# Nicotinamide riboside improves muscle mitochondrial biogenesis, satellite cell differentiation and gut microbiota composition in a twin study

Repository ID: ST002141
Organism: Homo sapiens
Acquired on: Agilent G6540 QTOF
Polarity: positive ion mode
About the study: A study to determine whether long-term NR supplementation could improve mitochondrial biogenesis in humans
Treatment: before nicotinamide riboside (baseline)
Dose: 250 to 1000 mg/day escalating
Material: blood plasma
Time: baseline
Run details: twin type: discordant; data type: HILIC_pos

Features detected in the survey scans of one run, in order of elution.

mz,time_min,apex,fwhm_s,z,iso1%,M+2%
147.076,7.98,5.3e2,6,-,-,-
346.010,7.98,5.1e2,8,-,-,-
143.120,7.98,4.6e2,6,-,-,-
208.133,7.99,5.2e2,13,-,-,-
237.234,7.99,4.7e2,34,-,-,-
227.173,8.00,6.0e2,14,-,-,-
226.180,8.00,5.7e2,5,-,-,-
384.401,8.00,5.3e2,37,-,-,-
708.512,8.01,4.3e2,6,-,-,-
272.232,8.03,4.8e2,12,-,-,-
600.468,8.04,4.8e2,27,-,-,-
428.337,8.04,4.3e2,21,-,-,-
111.092,8.04,4.3e2,5,-,-,-
157.133,8.04,3.8e2,14,-,-,-
663.454,8.05,1.6e3,31,-,-,-
212.143,8.05,8.6e2,4,-,-,-
512.415,8.05,8.3e2,22,1,31,-
394.164,8.05,7.9e2,33,-,-,-
336.324,8.05,7.7e2,8,-,-,-
538.538,8.05,4.4e2,10,-,-,-
273.254,8.05,4.3e2,4,-,-,-
139.050,8.05,4.2e2,13,-,-,-
708.506,8.06,5.5e2,12,-,-,-
325.203,8.06,3.8e2,11,-,-,-
308.291,8.07,5.1e2,10,-,-,-
398.374,8.07,4.1e2,7,-,-,-
452.393,8.08,7.8e2,22,-,-,-
234.947,8.08,5.7e2,4,-,-,-
112.039,8.08,5.5e2,10,-,-,-
114.056,8.09,4.6e2,7,-,-,-
289.293,8.09,4.2e2,12,-,-,-
437.343,8.12,6.0e2,6,-,-,-
157.170,8.12,4.8e2,4,-,-,-
212.143,8.13,5.6e2,7,-,-,-
413.266,8.13,4.7e2,20,-,-,-
239.148,8.13,4.1e2,12,-,-,-
318.877,8.14,1.8e3,7,-,-,-
359.902,8.14,1.7e3,6,-,-,-
474.833,8.14,1.5e3,4,-,-,-
412.863,8.14,5.9e2,5,-,-,-
489.859,8.14,5.2e2,6,-,-,-
84.959,8.15,1.6e3,6,-,-,-
923.013,8.15,1.1e3,104,-,-,-
578.792,8.15,1.1e3,4,-,-,-
323.932,8.15,9.1e2,13,-,-,-
140.918,8.15,8.0e2,2,-,-,-
552.792,8.15,6.6e2,4,-,-,-
188.918,8.15,5.7e2,9,-,-,-
225.131,8.15,5.2e2,6,-,-,-
422.832,8.15,4.7e2,4,-,-,-
490.808,8.15,3.9e2,4,-,-,-
438.805,8.15,3.9e2,5,-,-,-
408.367,8.16,8.3e2,20,-,-,-
464.807,8.16,4.8e2,4,-,-,-
160.181,8.16,4.4e2,5,-,-,-
429.238,8.16,4.3e2,7,-,-,-
266.222,8.16,4.3e2,15,-,-,-
64.016,8.17,1.8e3,5,-,-,-
282.905,8.17,1.2e3,12,-,-,-
516.822,8.17,6.6e2,6,-,-,-
307.910,8.17,6.1e2,6,-,-,-
391.859,8.17,5.0e2,6,-,-,-
453.889,8.17,4.9e2,5,-,-,-
259.936,8.17,4.4e2,4,-,-,-
427.889,8.18,7.2e2,10,-,-,-
218.980,8.18,6.0e2,9,-,-,-
245.916,8.18,5.4e2,10,-,-,-
334.846,8.18,4.2e2,6,-,-,-
620.778,8.18,3.8e2,7,-,-,-
386.863,8.19,7.9e2,7,-,-,-
364.957,8.19,4.2e2,10,-,-,-
227.176,8.20,4.7e2,6,-,-,-
218.976,8.21,8.2e2,4,-,-,-
307.915,8.22,4.7e2,7,-,-,-
279.157,8.22,4.0e2,7,-,-,-
364.339,8.23,6.3e2,31,-,-,-
369.383,8.23,3.7e2,4,-,-,-
123.055,8.24,4.8e2,24,-,-,-
208.132,8.25,5.9e2,6,-,-,-
129.102,8.25,5.3e2,14,-,-,-
600.470,8.25,4.6e2,16,-,-,-
271.916,8.26,6.6e2,12,-,-,-
166.122,8.27,3.8e2,5,-,-,-
210.159,8.28,4.5e2,4,-,-,-
708.507,8.28,4.1e2,6,-,-,-
212.146,8.29,3.8e2,9,-,-,-
193.974,8.30,9.2e2,11,-,-,-
350.891,8.30,6.6e2,12,-,-,-
571.460,8.31,4.2e2,16,-,-,-
195.146,8.31,3.9e2,7,-,-,-
226.179,8.33,7.0e2,9,-,-,-
600.467,8.33,6.3e2,4,-,-,-
165.112,8.33,4.5e2,13,-,-,-
211.002,8.33,4.1e2,29,-,-,-
177.956,8.34,8.4e2,4,-,-,-
230.890,8.35,4.4e2,10,-,-,-
384.400,8.36,5.1e2,7,-,-,-
227.176,8.37,6.7e2,9,-,-,-
244.192,8.37,5.9e2,7,-,-,-
168.015,8.37,5.7e2,5,-,-,-
139.050,8.37,3.8e2,6,-,-,-
184.144,8.38,4.7e2,5,-,-,-
503.960,8.39,1.2e3,4,-,-,-
462.933,8.39,5.0e2,2,-,-,-
203.063,8.39,3.8e2,7,-,-,-
243.287,8.40,4.8e2,17,-,-,-
424.983,8.40,4.2e2,2,-,-,-
142.097,8.41,7.2e2,9,-,-,-
675.676,8.43,4.0e2,24,-,-,-
123.085,8.44,6.6e2,16,-,-,-
311.310,8.45,3.7e2,12,-,-,-
157.169,8.46,6.2e2,15,-,-,-
483.408,8.46,5.1e2,18,-,-,-
316.321,8.46,4.6e2,10,-,-,-
584.473,8.46,4.1e2,31,-,-,-
385.348,8.46,3.9e2,4,-,-,-
527.434,8.50,4.7e2,20,-,-,-
429.403,8.50,4.1e2,9,-,-,-
664.456,8.51,8.5e2,53,-,-,-
195.186,8.51,5.3e2,13,-,-,-
166.122,8.51,4.9e2,7,-,-,-
239.147,8.51,4.8e2,10,-,-,-
658.512,8.51,4.0e2,4,-,-,-
235.000,8.52,1.3e3,41,-,-,-
177.957,8.52,5.1e2,9,-,-,-
111.054,8.53,6.3e2,6,-,-,-
226.180,8.53,5.5e2,4,-,-,-
115.086,8.53,4.8e2,12,-,-,-
556.446,8.53,4.5e2,14,-,-,-
395.356,8.54,4.8e2,29,-,-,-
384.402,8.55,6.6e2,15,-,-,-
122.054,8.56,9.8e2,45,-,-,-
408.367,8.56,7.7e2,20,-,-,-
143.117,8.56,6.5e2,18,-,-,-
358.367,8.56,4.4e2,21,-,-,-
103.050,8.56,4.4e2,23,-,-,-
380.337,8.58,6.8e2,21,-,-,-
182.134,8.59,3.8e2,8,-,-,-
229.197,8.60,4.9e2,4,-,-,-
708.508,8.61,6.3e2,27,-,-,-
184.984,8.61,4.9e2,7,-,-,-
208.134,8.62,7.1e2,9,-,-,-
565.567,8.63,5.8e2,16,-,-,-
271.914,8.63,5.4e2,12,-,-,-
237.232,8.64,6.8e2,22,-,-,-
145.076,8.65,7.1e2,9,-,-,-
279.157,8.65,6.2e2,5,-,-,-
600.465,8.65,3.7e2,7,-,-,-
152.946,8.66,8.2e2,4,-,-,-
151.035,8.66,6.0e2,9,-,-,-
157.133,8.66,4.1e2,7,-,-,-
323.930,8.67,4.9e2,17,-,-,-
316.320,8.68,5.5e2,12,-,-,-
218.982,8.69,9.6e2,5,-,-,-
211.086,8.70,5.3e2,7,-,-,-
124.039,8.71,4.8e2,10,-,-,-
242.223,8.71,4.5e2,5,-,-,-
148.111,8.72,4.4e2,7,-,-,-
166.122,8.72,4.1e2,10,-,-,-
199.141,8.73,5.8e2,6,-,-,-
308.292,8.73,4.5e2,13,-,-,-
212.143,8.74,6.1e2,20,-,-,-
237.234,8.74,5.9e2,8,-,-,-
243.287,8.74,5.5e2,23,-,-,-
225.131,8.75,7.0e2,38,-,-,-
413.272,8.75,4.6e2,7,-,-,-
340.352,8.75,4.0e2,7,-,-,-
453.395,8.75,3.8e2,4,-,-,-
540.443,8.76,5.4e2,13,-,-,-
103.050,8.76,4.5e2,15,-,-,-
111.055,8.76,4.3e2,19,-,-,-
435.322,8.77,1.0e3,92,-,-,-
222.113,8.78,1.1e3,21,-,-,-
129.102,8.78,5.2e2,29,-,-,-
452.395,8.79,7.2e2,26,-,-,-
325.201,8.79,4.3e2,7,-,-,-
398.373,8.79,4.1e2,15,-,-,-
193.143,8.80,6.7e2,7,-,-,-
137.070,8.80,5.7e2,26,-,-,-
394.168,8.81,7.3e2,5,-,-,-
123.084,8.82,8.2e2,24,-,-,-
112.039,8.82,6.0e2,6,-,-,-
311.314,8.82,4.5e2,18,-,-,-
419.316,8.82,4.2e2,9,-,-,-
483.409,8.84,6.2e2,30,-,-,-
527.435,8.85,4.4e2,12,-,-,-
322.285,8.86,5.6e2,20,-,-,-
384.402,8.86,5.4e2,7,-,-,-
369.384,8.87,5.4e2,5,-,-,-
229.200,8.88,6.0e2,10,-,-,-
707.491,8.88,4.2e2,12,-,-,-
123.055,8.89,8.0e2,4,-,-,-
208.132,8.89,5.9e2,4,-,-,-
211.087,8.89,4.5e2,10,-,-,-
279.160,8.90,5.9e2,4,-,-,-
350.325,8.91,8.7e2,16,-,-,-
323.932,8.91,4.6e2,12,-,-,-
340.348,8.91,3.8e2,6,-,-,-
90.935,8.92,4.2e2,15,-,-,-
177.957,8.93,5.7e2,13,-,-,-
924.010,8.94,5.1e2,7,-,-,-
600.469,8.94,4.9e2,20,-,-,-
146.080,8.94,4.1e2,9,-,-,-
244.191,8.95,1.1e3,4,-,-,-
147.983,8.95,4.1e2,8,-,-,-
284.298,8.96,4.8e2,10,-,-,-
171.149,8.96,3.8e2,5,-,-,-
336.325,8.97,9.2e2,21,-,-,-
358.369,8.97,5.1e2,18,-,-,-
428.345,8.97,4.5e2,6,-,-,-
239.147,8.97,4.4e2,11,-,-,-
316.322,8.98,5.1e2,12,-,-,-
210.159,8.98,4.5e2,6,-,-,-
584.472,8.98,4.5e2,15,-,-,-
64.015,8.99,1.4e3,16,-,-,-
312.363,9.00,1.2e3,29,-,-,-
358.364,9.00,5.5e2,4,-,-,-
193.974,9.01,6.1e2,10,-,-,-
272.231,9.02,5.5e2,7,-,-,-
203.065,9.02,5.4e2,9,-,-,-
199.129,9.03,7.8e2,10,-,-,-
128.081,9.03,6.3e2,2,-,-,-
428.337,9.04,6.1e2,7,-,-,-
226.180,9.04,5.6e2,12,-,-,-
322.286,9.04,4.9e2,6,-,-,-
114.092,9.04,4.5e2,5,-,-,-
169.060,9.04,4.1e2,7,-,-,-
273.251,9.05,4.6e2,5,-,-,-
540.446,9.06,5.1e2,19,-,-,-
226.159,9.07,6.9e2,9,-,-,-
111.055,9.08,5.8e2,6,-,-,-
227.173,9.08,5.2e2,7,-,-,-
439.382,9.08,5.0e2,26,-,-,-
239.148,9.08,4.5e2,4,-,-,-
413.265,9.08,4.5e2,16,-,-,-
147.983,9.08,4.1e2,5,-,-,-
294.207,9.08,3.9e2,7,-,-,-
565.566,9.09,5.0e2,23,-,-,-
279.160,9.10,5.4e2,16,-,-,-
424.366,9.11,5.7e2,8,-,-,-
123.055,9.11,5.2e2,9,-,-,-
780.630,9.11,4.0e2,25,-,-,-
556.442,9.13,6.1e2,9,-,-,-
512.416,9.14,6.2e2,25,-,-,-
424.360,9.14,5.8e2,5,-,-,-
195.186,9.14,5.2e2,12,-,-,-
428.331,9.14,4.5e2,7,-,-,-
398.374,9.14,4.1e2,4,-,-,-
136.049,9.14,4.0e2,6,-,-,-
428.337,9.15,5.1e2,13,-,-,-
211.086,9.16,3.9e2,6,-,-,-
209.137,9.16,3.9e2,4,-,-,-
203.063,9.17,5.2e2,5,-,-,-
393.289,9.17,5.1e2,9,-,-,-
151.038,9.17,4.3e2,7,-,-,-
214.919,9.18,4.7e2,9,-,-,-
316.324,9.18,3.8e2,4,-,-,-
322.284,9.19,4.5e2,10,-,-,-
193.973,9.20,5.1e2,9,-,-,-
358.368,9.21,3.8e2,21,-,-,-
199.130,9.22,4.4e2,7,-,-,-
235.093,9.22,4.4e2,15,-,-,-
193.143,9.24,8.3e2,8,-,-,-
271.916,9.24,7.2e2,6,-,-,-
227.175,9.24,7.1e2,13,-,-,-
380.336,9.24,6.0e2,29,-,-,-
226.180,9.24,4.2e2,12,-,-,-
132.102,9.25,1.0e3,10,-,-,-
284.293,9.25,4.2e2,8,-,-,-
223.216,9.26,4.4e2,6,-,-,-
337.327,9.26,3.8e2,4,-,-,-
708.508,9.27,7.1e2,30,-,-,-
377.327,9.27,4.1e2,12,-,-,-
141.959,9.28,1.4e3,21,-,-,-
145.076,9.28,6.6e2,22,-,-,-
266.224,9.28,4.9e2,10,-,-,-
182.137,9.28,3.7e2,10,-,-,-
255.944,9.29,5.4e2,9,-,-,-
676.678,9.30,3.8e2,8,-,-,-
214.919,9.31,3.9e2,6,-,-,-
145.985,9.32,5.4e2,10,-,-,-
675.674,9.32,4.1e2,21,-,-,-
408.368,9.33,5.9e2,20,-,-,-
84.959,9.33,5.3e2,31,-,-,-
316.319,9.33,4.4e2,20,-,-,-
229.199,9.34,5.2e2,38,-,-,-
384.347,9.35,8.6e2,73,-,-,-
308.294,9.36,4.3e2,3,-,-,-
136.112,9.38,7.3e2,16,-,-,-
512.415,9.39,5.4e2,48,-,-,-
199.139,9.39,4.9e2,6,-,-,-
103.050,9.39,4.4e2,14,-,-,-
212.144,9.40,6.8e2,10,-,-,-
237.232,9.40,5.8e2,6,-,-,-
527.433,9.40,4.4e2,7,-,-,-
284.295,9.41,5.8e2,8,-,-,-
538.533,9.41,4.0e2,7,-,-,-
483.408,9.41,3.7e2,9,-,-,-
226.160,9.43,3.9e2,7,-,-,-
203.064,9.45,5.2e2,18,-,-,-
239.080,9.46,4.6e2,19,-,-,-
378.323,9.46,4.4e2,4,-,-,-
239.148,9.46,3.8e2,11,-,-,-
227.174,9.47,6.6e2,13,-,-,-
226.178,9.48,5.1e2,10,-,-,-
266.222,9.48,3.9e2,13,-,-,-
243.288,9.51,5.6e2,11,-,-,-
123.055,9.52,5.7e2,24,-,-,-
408.367,9.53,6.6e2,11,-,-,-
208.133,9.53,6.2e2,18,-,-,-
103.050,9.53,6.2e2,9,-,-,-
195.185,9.53,5.1e2,24,-,-,-
325.200,9.53,3.9e2,12,-,-,-
225.132,9.54,7.1e2,9,-,-,-
483.408,9.54,4.7e2,6,-,-,-
174.954,9.54,3.9e2,7,-,-,-
142.096,9.55,8.8e2,7,-,-,-
565.568,9.55,4.3e2,21,-,-,-
276.196,9.56,7.9e2,10,-,-,-
111.055,9.56,5.1e2,17,-,-,-
428.338,9.57,5.4e2,26,-,-,-
496.422,9.57,5.1e2,4,-,-,-
193.973,9.57,4.7e2,5,-,-,-
289.292,9.59,4.5e2,9,-,-,-
145.076,9.60,5.3e2,11,-,-,-
226.182,9.61,7.6e2,5,-,-,-
218.984,9.61,5.6e2,10,-,-,-
150.113,9.61,4.0e2,7,-,-,-
380.338,9.62,7.7e2,6,-,-,-
137.070,9.62,7.4e2,11,-,-,-
237.170,9.62,4.7e2,12,-,-,-
123.085,9.64,7.4e2,20,-,-,-
422.328,9.64,5.2e2,20,-,-,-
419.313,9.64,4.3e2,25,-,-,-
272.232,9.64,3.8e2,4,-,-,-
424.363,9.65,7.1e2,9,-,-,-
350.328,9.65,5.4e2,13,-,-,-
384.401,9.66,7.9e2,14,-,-,-
225.130,9.66,6.4e2,5,-,-,-
124.039,9.68,6.1e2,23,-,-,-
538.536,9.69,4.2e2,10,-,-,-
369.384,9.70,4.8e2,20,-,-,-
256.175,9.70,4.4e2,12,-,-,-
114.091,9.70,4.2e2,7,-,-,-
271.918,9.70,3.7e2,10,-,-,-
129.102,9.72,8.0e2,13,-,-,-
310.309,9.72,7.6e2,4,-,-,-
145.985,9.72,6.3e2,2,-,-,-
540.448,9.72,4.1e2,8,-,-,-
340.348,9.72,4.0e2,9,-,-,-
157.170,9.73,4.3e2,6,-,-,-
243.287,9.73,4.0e2,9,-,-,-
312.362,9.74,1.1e3,22,-,-,-
380.337,9.75,6.0e2,9,-,-,-
393.290,9.75,4.9e2,12,-,-,-
413.267,9.75,4.6e2,31,-,-,-
143.119,9.75,4.5e2,6,-,-,-
295.213,9.76,4.1e2,7,-,-,-
675.674,9.77,4.9e2,13,-,-,-
384.405,9.79,6.4e2,11,-,-,-
540.444,9.79,5.4e2,13,-,-,-
227.176,9.80,8.2e2,5,-,-,-
358.366,9.80,5.0e2,27,-,-,-
226.160,9.80,4.9e2,8,-,-,-
239.080,9.80,4.1e2,10,-,-,-
439.382,9.81,3.8e2,12,-,-,-
422.328,9.82,5.9e2,4,-,-,-
295.210,9.82,4.2e2,7,-,-,-
234.955,9.82,4.1e2,2,-,-,-
243.206,9.82,4.1e2,8,-,-,-
350.327,9.83,6.2e2,7,-,-,-
325.199,9.83,4.2e2,16,-,-,-
212.144,9.84,5.4e2,9,-,-,-
203.064,9.84,5.1e2,15,-,-,-
161.071,9.84,4.8e2,7,-,-,-
675.678,9.84,4.5e2,12,-,-,-
272.234,9.84,4.2e2,10,-,-,-
157.168,9.85,3.7e2,4,-,-,-
395.166,9.86,6.0e2,8,-,-,-
496.420,9.86,5.3e2,19,-,-,-
133.083,9.89,4.1e2,12,-,-,-
482.406,9.90,8.9e2,10,-,-,-
143.117,9.90,4.9e2,15,-,-,-
364.337,9.90,3.9e2,5,-,-,-
165.111,9.92,5.6e2,18,-,-,-
193.931,9.92,4.2e2,10,-,-,-
199.130,9.93,8.2e2,12,-,-,-
419.315,9.93,6.3e2,5,-,-,-
226.159,9.93,5.7e2,4,-,-,-
195.150,9.93,3.8e2,5,-,-,-
227.152,9.95,5.1e2,4,-,-,-
226.181,9.95,4.8e2,5,-,-,-
394.165,9.96,1.0e3,86,-,-,-
229.198,9.97,6.2e2,16,-,-,-
708.510,9.98,7.2e2,4,-,-,-
325.202,9.98,6.0e2,10,-,-,-
179.128,9.98,5.3e2,10,-,-,-
422.333,9.98,3.8e2,7,-,-,-
196.151,9.99,3.8e2,6,-,-,-
114.091,10.00,4.0e2,4,-,-,-
